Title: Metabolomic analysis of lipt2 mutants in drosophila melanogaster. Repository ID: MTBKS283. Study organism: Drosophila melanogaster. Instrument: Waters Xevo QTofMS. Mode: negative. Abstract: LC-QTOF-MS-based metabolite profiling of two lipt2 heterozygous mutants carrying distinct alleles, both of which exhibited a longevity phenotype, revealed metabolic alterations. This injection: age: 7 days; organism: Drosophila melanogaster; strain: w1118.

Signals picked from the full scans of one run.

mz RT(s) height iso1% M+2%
217.002 673 6.4e1 - -
142.017 677 1.7e1 - -
887.901 679 8.8e1 - -
888.406 680 4.3e1 - -
159.103 684 2.2e2 - -
142.020 687 2.1e1 - -
201.114 693 7.7e1 - -
229.144 697 3.0e1 - -
202.988 698 2.1e1 - -
153.058 712 2.1e1 - -
341.118 712 1.8e1 - -
156.104 712 1.7e1 - -
274.168 713 3.2e1 - -
288.177 713 2.4e1 - -
142.976 714 3.0e1 - -
142.975 722 3.5e1 - -
217.006 728 3.7e1 - -
119.035 729 4.5e1 - -
217.003 734 3.5e1 - -
415.161 738 1.1e2 - -
401.149 738 1.1e2 - -
142.022 738 2.6e1 - -
128.958 748 1.7e1 - -
142.977 750 3.0e1 - -
129.093 752 1.9e1 - -
129.088 754 1.6e1 - -
128.957 758 1.6e1 - -
226.145 763 1.1e2 - -
73.030 763 5.5e1 - -
156.105 764 1.9e1 - -
218.985 765 3.8e1 - -
242.142 765 2.5e1 - -
262.980 765 2.3e1 - -
217.002 767 2.0e1 - -
200.126 768 3.3e1 - -
128.960 769 2.0e1 - -
435.106 770 7.0e1 - -
142.974 770 3.2e1 - -
209.081 785 2.4e1 - -
267.100 789 9.9e1 - -
96.969 789 2.0e1 - -
142.976 793 3.1e1 - -
119.034 794 4.8e1 - -
128.960 794 1.7e1 - -
89.026 794 1.6e1 - -
226.147 796 1.7e1 - -
143.107 800 7.9e1 - -
156.991 805 9.5e1 - -
142.019 805 2.7e1 - -
182.990 805 2.4e1 - -
253.146 807 4.2e1 - -
217.006 807 1.6e1 - -
142.976 819 3.3e1 - -
187.133 825 1.1e3 13 -
255.123 825 3.2e1 - -
143.108 826 1.0e2 - -
144.109 826 2.0e1 - -
89.026 826 1.8e1 - -
193.086 830 1.3e3 13 -
142.972 831 2.4e1 - -
182.988 831 3.3e1 - -
142.021 831 3.1e1 - -
142.018 832 2.9e1 - -
156.990 833 6.1e1 - -
211.132 833 4.1e1 - -
293.116 835 2.7e1 - -
387.200 835 2.6e1 - -
128.954 835 1.6e1 - -
383.293 837 3.4e2 24 -
397.308 837 3.1e2 25 5
373.264 837 2.4e2 24 -
376.265 837 2.1e1 - -
100.936 837 1.7e1 - -
329.232 838 6.9e1 - -
293.173 838 9.4e1 - -
297.218 840 5.0e1 - -
119.035 842 5.2e1 - -
254.174 842 4.5e1 - -
276.157 842 2.4e1 21 -
511.100 846 1.8e1 - -
142.979 847 1.7e1 - -
213.149 847 4.2e2 17 3
312.237 847 1.6e1 - -
157.122 848 2.2e2 11 -
334.213 848 5.9e1 - -
326.198 849 8.4e1 - -
89.023 849 1.8e1 - -
381.182 849 1.6e1 - -
575.112 850 3.6e1 17 -
565.089 850 3.2e1 - -
142.019 850 2.7e1 - -
241.183 850 1.8e1 - -
473.219 851 7.6e2 - -
459.205 851 3.2e2 28 -
565.075 851 4.6e1 - -
449.157 852 1.6e2 - -
451.178 852 2.3e1 - -
371.244 852 1.5e2 24 -
420.295 852 3.1e1 - -
182.988 854 4.1e1 - -
229.005 854 3.0e1 - -
397.113 854 2.9e1 - -
215.163 854 5.0e1 - -
347.185 854 2.9e1 - -
328.211 856 3.7e3 21 -
657.435 856 3.6e2 - -
462.964 856 1.6e2 - -
418.974 856 1.0e2 - -
421.152 857 1.0e2 - -
183.137 857 4.6e1 - -
286.203 857 3.2e1 - -
171.138 858 2.3e2 10 -
249.148 858 1.3e2 - -
313.081 859 1.2e2 - -
420.294 859 5.3e1 - -
335.210 859 9.8e1 - -
299.234 859 6.1e1 - -
354.228 861 1.3e3 26 -
269.215 861 4.3e1 - -
383.294 861 2.1e1 - -
362.245 862 1.3e2 - -
316.257 863 3.0e1 - -
185.155 864 4.6e1 - -
373.260 865 1.8e1 - -
356.243 866 3.2e3 - -
357.251 866 8.1e2 16 -
713.498 866 2.5e2 - -
424.235 866 5.9e1 - -
438.253 866 3.8e1 - -
342.228 866 4.6e2 21 -
295.229 866 9.6e1 - -
333.222 867 1.5e2 - -
391.284 867 1.7e1 - -
297.243 868 1.3e3 21 -
407.257 868 1.5e2 - -
250.145 868 6.8e1 - -
417.286 868 6.2e1 - -
335.214 868 4.4e1 - -
382.259 868 7.2e2 27 -
570.276 869 5.3e1 - -
311.173 870 8.7e1 - -
142.024 870 2.1e1 - -
199.170 870 3.1e3 - -
200.176 870 4.9e2 13 -
205.160 870 3.7e2 - -
408.275 871 1.1e3 25 -
441.254 871 1.1e2 - -
248.978 871 3.3e1 - -
595.292 872 2.5e2 - -
328.217 872 1.6e1 - -
325.186 873 1.3e2 - -
128.954 873 2.2e1 - -
142.020 873 1.7e1 - -
384.275 873 4.6e2 - -
449.305 873 4.2e2 - -
473.348 873 3.1e2 31 -
459.332 873 2.7e2 31 -
225.184 873 2.0e2 13 -
451.303 873 1.6e2 - -
385.284 873 1.0e2 - -
545.284 873 4.9e1 - -
476.324 873 4.4e1 - -
213.185 875 6.2e1 - -
255.233 875 4.1e1 - -
410.291 875 4.8e2 - -
305.216 875 6.4e1 - -
271.225 875 5.1e1 - -
597.303 876 1.6e2 - -
552.326 876 3.1e1 - -
450.263 877 1.3e2 - -
182.988 878 3.6e1 - -
578.340 878 2.1e1 - -
227.201 879 1.4e3 - -
277.218 879 3.8e2 - -
248.978 879 4.1e1 - -
564.335 879 1.9e1 - -
476.279 880 1.8e2 - -
278.217 880 8.5e1 - -
277.217 880 2.3e2 - -
412.302 880 4.4e1 - -
623.341 880 2.5e1 - -
253.217 881 1.4e3 20 -
439.354 881 3.8e1 - -
321.204 881 3.4e1 - -
307.228 882 4.4e2 - -
241.216 882 2.2e2 16 -
599.322 882 2.7e1 - -
279.231 883 4.7e3 23 -
452.279 883 4.7e2 22 -
560.478 883 1.0e2 - -
347.220 883 7.3e1 - -
325.239 883 6.0e1 - -
611.511 883 3.5e1 - -
405.306 883 2.1e1 - -
559.471 884 1.4e2 - -
478.294 884 2.2e2 32 -
339.232 884 1.2e2 - -
267.236 884 4.2e1 - -
368.262 885 1.5e2 - -
255.232 886 6.0e3 - -
